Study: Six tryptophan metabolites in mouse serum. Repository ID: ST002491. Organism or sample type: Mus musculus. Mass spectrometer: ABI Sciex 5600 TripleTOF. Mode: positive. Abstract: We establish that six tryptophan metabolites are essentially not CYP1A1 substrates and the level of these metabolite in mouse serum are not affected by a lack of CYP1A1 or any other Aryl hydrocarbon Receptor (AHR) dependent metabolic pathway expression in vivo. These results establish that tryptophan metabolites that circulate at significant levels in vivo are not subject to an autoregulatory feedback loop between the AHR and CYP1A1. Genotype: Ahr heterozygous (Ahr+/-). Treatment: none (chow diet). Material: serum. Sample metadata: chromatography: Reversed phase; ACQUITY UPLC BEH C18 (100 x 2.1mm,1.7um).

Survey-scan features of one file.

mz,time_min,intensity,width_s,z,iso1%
494.3229,13.69,3.1e5,8,1,41
516.3058,13.69,5.5e4,10,-,-
476.3118,13.69,1.7e3,10,-,-
505.3120,13.69,1.5e3,8,-,-
385.2765,13.73,1.9e3,13,-,-
277.2159,13.73,1.6e3,16,-,-
521.3437,13.77,2.9e5,8,-,-
542.3215,13.77,6.4e4,8,1,31
500.2766,13.77,1.9e3,16,-,-
337.2736,13.77,1.5e3,13,-,-
855.5640,13.77,1.4e3,16,-,-
526.2928,13.81,1.2e5,13,1,29
548.2733,13.81,1.0e4,10,-,-
678.4704,13.81,4.8e3,8,-,-
799.6662,13.81,2.8e3,62,-,-
580.3602,13.81,2.1e3,39,-,-
815.6295,13.81,2.1e3,39,-,-
385.3364,13.81,1.6e3,36,-,-
811.5374,13.81,1.4e3,18,-,-
559.2916,13.81,1.4e3,18,-,-
660.3027,13.81,1.3e3,34,-,-
568.3389,13.86,1.9e6,8,1,38
590.3209,13.86,1.1e5,8,1,34
482.3241,13.86,4.6e4,8,-,-
640.4115,13.86,3.6e3,8,-,-
671.4378,13.86,3.3e3,13,-,-
544.3394,13.90,1.3e6,8,-,-
545.3430,13.90,9.6e5,8,1,9
502.2928,13.90,9.8e4,10,1,22
566.3212,13.90,5.5e4,13,1,43
478.2928,13.90,2.9e4,8,1,25
613.8767,13.90,7.8e3,16,-,-
560.2975,13.90,4.8e3,16,-,-
524.2753,13.90,4.4e3,16,-,-
291.6459,13.90,3.2e3,13,-,-
832.9727,13.90,2.1e3,13,-,-
731.5381,13.90,1.5e3,60,-,-
501.3275,13.90,1.3e3,21,-,-
520.3394,13.94,2.6e6,10,1,31
518.6926,13.94,1.1e4,10,-,-
588.3736,13.94,6.9e3,16,-,-
526.9586,13.94,5.6e3,16,-,-
589.4391,13.94,3.7e3,13,-,-
820.4654,13.94,2.8e3,10,-,-
503.3306,13.94,2.1e3,13,-,-
542.3213,13.99,7.4e4,8,1,32
548.2993,13.99,1.7e4,8,1,54
288.6340,13.99,1.1e4,16,-,-
289.6332,13.99,4.3e3,18,-,-
934.5272,13.99,2.8e3,18,-,-
624.4454,13.99,2.2e3,18,-,-
763.6054,14.03,4.1e3,8,-,-
676.4214,14.03,3.3e3,8,-,-
754.5746,14.03,2.9e3,16,1,35
772.6190,14.03,2.6e3,18,-,-
836.6142,14.03,2.5e3,23,-,-
435.3045,14.03,2.5e3,13,-,-
791.6246,14.03,2.3e3,23,-,-
604.9065,14.03,2.2e3,8,-,-
852.5709,14.03,1.7e3,23,-,-
629.4181,14.03,1.6e3,16,-,-
352.2929,14.03,1.6e3,21,-,-
679.4644,14.03,1.5e3,31,-,-
570.3553,14.07,1.3e5,8,-,-
528.3071,14.07,9.8e3,13,-,-
343.7884,14.07,9.1e3,26,-,-
583.3950,14.07,1.9e3,8,-,-
585.3718,14.07,1.9e3,8,-,-
574.3806,14.07,1.4e3,10,-,-
650.4013,14.07,1.4e3,34,-,-
508.3402,14.12,3.9e4,10,-,-
327.2326,14.12,1.6e4,8,-,-
496.3398,14.16,9.3e5,8,1,41
518.3224,14.16,8.6e4,10,-,-
502.8052,14.16,2.7e3,8,-,-
825.5560,14.16,2.6e3,10,-,-
267.6470,14.16,2.5e3,23,-,-
627.9195,14.16,2.1e3,13,-,-
729.5876,14.16,1.3e3,18,-,-
538.8670,14.16,1.2e3,13,-,-
343.2864,14.20,1.8e4,26,-,-
835.6694,14.20,6.5e3,10,-,-
506.3606,14.20,3.5e3,10,-,-
398.8433,14.20,3.4e3,47,2,57
660.3088,14.20,2.6e3,26,-,-
561.3818,14.20,2.4e3,8,-,-
552.3632,14.20,1.9e3,10,-,-
677.9522,14.20,1.5e3,13,-,-
83.9963,14.20,1.4e3,36,-,-
380.2517,14.20,1.4e3,13,-,-
541.3482,14.20,1.4e3,10,-,-
784.5897,14.20,1.2e3,39,-,-
788.6161,14.25,3.7e4,26,-,-
343.2249,14.25,2.3e4,8,-,-
814.6858,14.25,1.1e4,23,-,-
504.3095,14.25,9.8e3,10,-,-
810.5987,14.25,6.8e3,28,1,65
395.2199,14.25,3.7e3,26,1,35
546.3552,14.29,8.5e5,10,1,43
568.3375,14.29,1.2e5,8,-,-
813.6195,14.29,1.5e4,26,1,52
549.3639,14.29,6.1e3,16,-,-
636.3962,14.29,1.5e3,26,-,-
454.2924,14.33,4.8e4,8,1,25
838.6296,14.33,3.8e3,31,1,39
496.3397,14.38,2.4e6,10,1,36
991.6718,14.38,1.9e6,16,-,-
518.3215,14.38,9.8e4,13,1,24
494.7640,14.38,1.2e4,13,-,-
562.8341,14.38,1.0e4,13,-,-
502.8068,14.38,7.3e3,10,-,-
478.3283,14.38,6.4e3,13,-,-
276.6344,14.38,4.2e3,26,-,-
503.8129,14.42,6.7e3,8,-,-
297.1475,14.42,3.9e3,23,-,-
399.2498,14.42,3.1e3,10,-,-
298.1465,14.42,1.5e3,23,-,-
495.3317,14.42,1.5e3,13,-,-
787.6672,14.46,2.9e3,78,-,-
846.5501,14.46,1.5e3,28,-,-
124.0880,14.46,1.2e3,21,-,-
709.4561,14.46,1.2e3,31,2,99
703.5746,14.51,8.1e4,13,1,39
343.2858,14.51,2.4e4,13,2,52
725.5565,14.51,1.4e4,28,1,43
790.6211,14.51,6.0e3,18,-,-
400.7643,14.51,2.7e3,41,-,-
401.2677,14.51,2.3e3,34,-,-
780.5548,14.51,2.0e3,10,-,-
436.3060,14.51,1.3e3,8,-,-
502.4977,14.51,1.2e3,65,-,-
547.3587,14.55,1.0e4,13,-,-
568.3375,14.55,5.4e3,16,-,-
545.8761,14.55,1.2e3,26,-,-
640.9266,14.59,1.8e3,26,2,109
544.3378,14.63,1.0e5,10,1,32
480.3089,14.63,3.1e4,10,1,24
550.3160,14.63,1.7e4,10,-,-
551.3154,14.63,1.2e4,10,-,-
289.6416,14.63,1.0e4,13,-,-
540.3649,14.63,9.1e3,13,-,-
520.6987,14.63,7.9e3,8,-,-
541.3292,14.63,5.0e3,10,1,36
290.6401,14.63,4.6e3,13,-,-
280.6563,14.63,4.0e3,13,-,-
522.3550,14.68,1.4e6,8,-,-
523.3589,14.68,1.2e6,8,1,9
528.9854,14.68,7.2e3,10,-,-
590.5179,14.68,5.7e3,13,-,-
902.5953,14.68,2.4e3,13,-,-
291.6388,14.68,1.8e3,8,-,-
839.5615,14.68,1.5e3,16,-,-
288.6413,14.68,1.4e3,10,-,-
683.4440,14.68,1.2e3,10,-,-
400.3377,14.68,1.2e3,10,-,-
572.3698,14.72,1.0e4,13,-,-
438.2970,14.72,7.9e3,8,-,-
504.3427,14.72,6.2e3,13,1,48
786.6026,14.72,2.5e3,23,-,-
642.4222,14.72,2.2e3,10,-,-
380.2526,14.72,2.2e3,26,2,30
878.5382,14.72,1.7e3,23,-,-
676.5442,14.72,1.5e3,26,-,-
184.0744,14.72,1.5e3,26,-,-
621.3984,14.72,1.5e3,21,-,-
319.1608,14.72,1.2e3,80,-,-
482.3598,14.76,4.8e4,8,1,29
608.4635,14.76,3.9e3,28,1,35
401.7637,14.76,1.8e3,47,-,-
663.4486,14.76,1.8e3,16,-,-
716.4511,14.76,1.8e3,26,-,-
385.3342,14.76,1.7e3,75,-,-
618.9232,14.76,1.6e3,16,-,-
643.4144,14.76,1.3e3,18,2,64
352.7940,14.76,1.1e3,13,-,-
511.3587,14.85,1.5e4,21,-,-
725.5555,14.85,8.8e3,21,1,47
329.2699,14.85,1.2e3,23,-,-
284.2949,14.94,1.5e3,16,-,-
548.3707,14.98,1.1e5,8,1,27
570.3532,14.98,1.2e4,10,1,30
464.3134,14.98,6.7e3,13,-,-
675.5418,14.98,2.3e3,31,-,-
510.3553,15.02,2.8e5,8,1,28
532.3378,15.02,3.7e4,8,1,26
508.3761,15.02,3.2e4,10,1,30
530.3576,15.02,4.9e3,10,1,28
283.6419,15.02,2.7e3,13,-,-
304.1560,15.02,1.8e3,13,-,-
599.3923,15.02,1.5e3,21,-,-
284.6413,15.02,1.4e3,13,-,-
469.3108,15.02,1.3e3,13,-,-
590.3819,15.07,1.4e4,8,1,39
852.5504,15.07,2.1e3,39,1,61
800.6679,15.07,1.8e3,57,-,-
507.3632,15.07,1.6e3,10,-,-
809.6507,15.07,1.4e3,13,-,-
694.4461,15.07,1.3e3,23,2,43
124.9640,15.07,1.3e3,65,-,-
764.6078,15.07,1.3e3,16,-,-
866.5723,15.07,1.2e3,13,-,-
672.4285,15.07,1.1e3,31,-,-
771.6079,15.11,1.6e3,44,-,-
423.2521,15.11,1.4e3,26,1,31
788.6161,15.24,6.9e4,65,-,-
813.6805,15.24,3.9e4,62,1,45
283.2633,15.24,3.6e4,18,1,22
812.6152,15.24,3.3e4,67,-,-
265.2529,15.24,1.4e4,16,1,19
810.5974,15.24,1.2e4,28,1,51
834.5969,15.24,6.1e3,41,1,65
835.6642,15.24,4.5e3,60,1,57
800.6137,15.24,3.3e3,60,-,-
719.5693,15.24,1.6e3,34,1,43
247.2421,15.24,1.6e3,18,-,-
784.5809,15.24,1.4e3,44,1,68
825.6161,15.24,1.1e3,28,-,-
536.3710,15.28,2.4e4,10,1,30
790.6217,15.28,7.9e3,67,-,-
780.5529,15.28,7.3e3,49,1,48
762.5995,15.28,6.8e3,67,1,46
380.2097,15.28,6.5e3,18,1,25
830.5676,15.28,5.8e3,49,-,-
558.3513,15.28,3.8e3,8,-,-
799.6678,15.28,2.6e3,73,-,-
339.1826,15.28,2.4e3,18,1,26
802.5347,15.28,2.0e3,21,1,47
754.5735,15.28,2.0e3,52,-,-
796.6171,15.28,1.7e3,49,-,-
786.5980,15.28,1.6e3,60,-,-
594.4477,15.28,1.3e3,16,1,39
832.5729,15.28,1.2e3,60,-,-
620.3925,15.28,1.1e3,18,-,-
666.4329,15.33,7.0e3,13,-,-
509.2782,15.33,2.3e3,26,1,34
773.6238,15.33,1.8e3,49,1,36
674.4386,15.37,2.0e3,13,-,-
524.3704,15.50,5.2e5,10,1,26
546.3529,15.50,5.0e4,8,1,27
482.3244,15.50,7.7e3,10,1,26
311.1623,15.50,3.5e3,8,-,-
281.6623,15.50,2.7e3,10,-,-
291.6480,15.50,1.3e3,10,-,-
814.6268,15.54,5.0e3,8,-,-
407.3460,15.54,4.2e3,70,-,-
801.6215,15.54,3.5e3,10,-,-
677.4533,15.54,3.0e3,23,-,-
824.6150,15.54,2.6e3,13,-,-
812.5416,15.54,2.2e3,16,1,33
782.5608,15.54,2.1e3,39,1,55
730.5728,15.54,1.7e3,52,-,-
684.4546,15.54,1.4e3,18,-,-
426.3207,15.54,1.4e3,13,-,-
828.5464,15.54,1.3e3,34,-,-
816.5656,15.54,1.3e3,16,-,-
398.3407,15.58,7.0e3,73,2,49
435.3055,15.58,1.5e3,75,-,-
789.6189,15.67,5.2e4,18,-,-
532.3538,15.71,1.6e3,18,-,-
790.5653,15.71,1.3e3,75,-,-
550.3862,15.76,3.6e3,21,-,-
385.2930,15.76,2.5e3,10,-,-
429.3181,15.76,2.2e3,13,-,-
546.3530,15.84,1.0e5,13,1,25
482.3244,15.84,3.3e4,10,1,25
506.3605,15.84,4.9e3,18,1,51
627.4700,15.84,4.4e3,8,-,-
291.6476,15.84,2.5e3,16,-,-
524.3707,15.89,1.9e6,10,-,-
525.3744,15.89,1.2e6,10,1,10
552.3311,15.89,1.8e4,10,1,54
814.5149,15.89,1.2e4,10,-,-
290.6492,15.89,6.9e3,16,2,50
531.0140,15.89,5.9e3,13,-,-
553.8335,15.89,5.6e3,10,-,-
543.3472,15.89,4.9e3,10,1,53
281.6630,15.89,4.2e3,18,-,-
311.1640,15.89,4.0e3,13,2,55
532.0282,15.89,3.5e3,8,-,-
550.8292,15.89,1.9e3,10,-,-
592.6617,15.93,6.3e3,10,-,-
809.0341,15.93,3.2e3,8,-,-
312.1609,15.93,2.8e3,13,-,-
563.3243,15.93,1.9e3,8,-,-
546.2844,15.93,1.6e3,21,-,-
593.7232,15.93,1.5e3,13,-,-
523.3569,15.93,1.1e3,26,-,-
806.5599,15.97,2.9e3,31,-,-
399.3437,15.97,2.3e3,18,-,-
353.2997,15.97,2.1e3,21,-,-
822.5705,15.97,1.9e3,13,-,-
339.1829,15.97,1.7e3,16,-,-
902.5293,15.97,1.6e3,21,-,-
706.5932,15.97,1.6e3,41,-,-
826.5364,16.02,2.6e3,31,-,-
636.4242,16.02,2.4e3,10,-,-
407.8472,16.02,1.8e3,62,-,-
435.8073,16.02,1.4e3,62,-,-
840.6385,16.02,1.2e3,10,-,-
303.2324,16.15,1.8e4,10,1,21
508.3380,16.15,2.7e3,10,-,-
550.3867,16.19,7.7e4,10,1,28
572.3676,16.19,7.7e3,10,1,34
303.6572,16.19,1.6e3,10,-,-
532.3544,16.23,1.5e3,41,-,-
355.2849,16.27,2.9e3,10,-,-
385.3347,16.27,1.5e3,65,1,28
398.3408,16.32,7.1e3,65,2,59
689.5576,16.32,6.9e3,36,1,48
818.5533,16.32,2.6e3,13,1,51
279.2321,16.36,4.4e4,10,1,29
830.5677,16.36,6.5e3,153,-,-
811.6007,16.36,4.9e3,28,-,-
335.1514,16.36,3.4e3,10,-,-
336.2780,16.36,3.1e3,36,2,45
834.5959,16.36,2.9e3,34,1,55
261.2214,16.36,2.4e3,16,-,-
337.1475,16.36,1.5e3,16,-,-
711.5396,16.36,1.4e3,26,1,48
429.3723,16.36,1.4e3,65,-,-
509.2792,16.36,1.3e3,16,1,42
401.2679,16.36,1.2e3,10,-,-
466.3294,16.40,6.2e3,10,1,29
552.4023,16.40,3.9e3,8,-,-
814.6200,16.40,2.5e3,16,-,-
435.3067,16.40,1.7e3,54,-,-
832.5746,16.40,1.6e3,91,-,-
283.2635,16.45,1.4e3,10,-,-
510.3911,16.49,1.3e4,8,1,27
468.3449,16.49,3.9e3,8,-,-
650.4384,16.58,1.1e4,13,1,33
538.3859,16.58,6.0e3,18,1,33
355.2849,16.62,1.9e4,10,1,25
377.2668,16.62,1.5e4,10,1,21
263.2375,16.62,8.4e3,10,-,-
337.2744,16.62,7.4e3,10,-,-
672.4209,16.62,2.8e3,13,-,-
810.5974,16.75,1.2e4,18,-,-
367.1893,16.75,7.3e3,13,1,22
835.6639,16.75,4.2e3,67,-,-
831.5707,16.75,3.6e3,161,-,-
852.5508,16.75,2.1e3,31,1,54
326.1631,16.75,1.5e3,10,-,-
754.5557,16.79,3.1e3,44,-,-
229.2161,16.79,1.6e3,10,-,-
706.4651,16.79,1.5e3,10,-,-
681.4873,16.92,1.3e3,10,-,-
443.3346,16.97,4.8e3,21,1,30
560.3673,16.97,4.6e3,8,1,31
487.3607,16.97,1.9e3,23,1,30
622.4068,16.97,1.6e3,10,1,33
676.4534,16.97,1.4e3,13,-,-
538.3865,17.01,3.8e4,10,1,36
399.3097,17.01,4.9e3,21,-,-
256.2635,17.09,2.0e3,10,-,-
329.2480,17.14,1.6e5,10,-,-
330.2518,17.14,8.5e4,10,1,7
311.2376,17.14,7.6e3,10,-,-
338.3420,17.14,7.1e3,26,1,23
385.1672,17.14,6.2e3,13,1,30
814.6300,17.18,6.6e3,16,-,-
790.5593,17.18,3.8e3,36,1,57
373.2134,17.18,2.4e3,16,-,-
305.2468,17.18,1.6e3,13,-,-
860.6098,17.18,1.5e3,18,1,33
718.5637,17.18,1.4e3,13,-,-
806.6248,17.18,1.2e3,16,-,-
812.5465,17.18,1.2e3,23,1,46
807.5655,17.22,1.8e3,16,-,-
769.5935,17.22,1.4e3,16,1,63
802.5355,17.22,1.4e3,16,-,-
685.4355,17.22,1.3e3,16,-,-
309.1307,17.22,1.3e3,57,-,-
687.5525,17.22,1.2e3,21,1,64
826.5336,17.27,2.6e3,18,1,48
813.6116,17.27,1.8e3,31,-,-
255.2321,17.31,2.4e4,10,-,-
237.2212,17.31,1.6e4,10,1,19
256.2355,17.31,8.2e3,10,1,6
352.1785,17.31,5.2e3,10,1,20
706.5003,17.31,3.4e3,13,1,46
219.2106,17.31,2.6e3,10,-,-
311.1517,17.31,2.4e3,10,-,-
728.4844,17.31,1.4e3,16,1,44
846.5447,17.31,1.1e3,23,-,-
342.2781,17.40,1.3e3,34,2,48
694.4649,17.44,2.2e3,10,1,46
580.4328,17.48,4.9e3,18,1,33
576.3310,17.53,1.1e4,10,1,40
531.2735,17.53,5.5e3,10,1,32
553.2558,17.53,5.3e3,10,1,30
548.2996,17.53,1.2e3,10,1,51
269.2258,17.57,2.1e3,13,-,-
701.5579,17.66,1.4e4,34,1,41
787.6138,17.66,1.6e3,13,-,-
305.2476,17.70,5.5e4,10,1,29
287.2371,17.70,4.3e3,10,1,21
361.1674,17.70,3.3e3,10,1,25
464.3849,17.70,1.6e3,10,-,-
349.2124,17.70,1.2e3,10,-,-
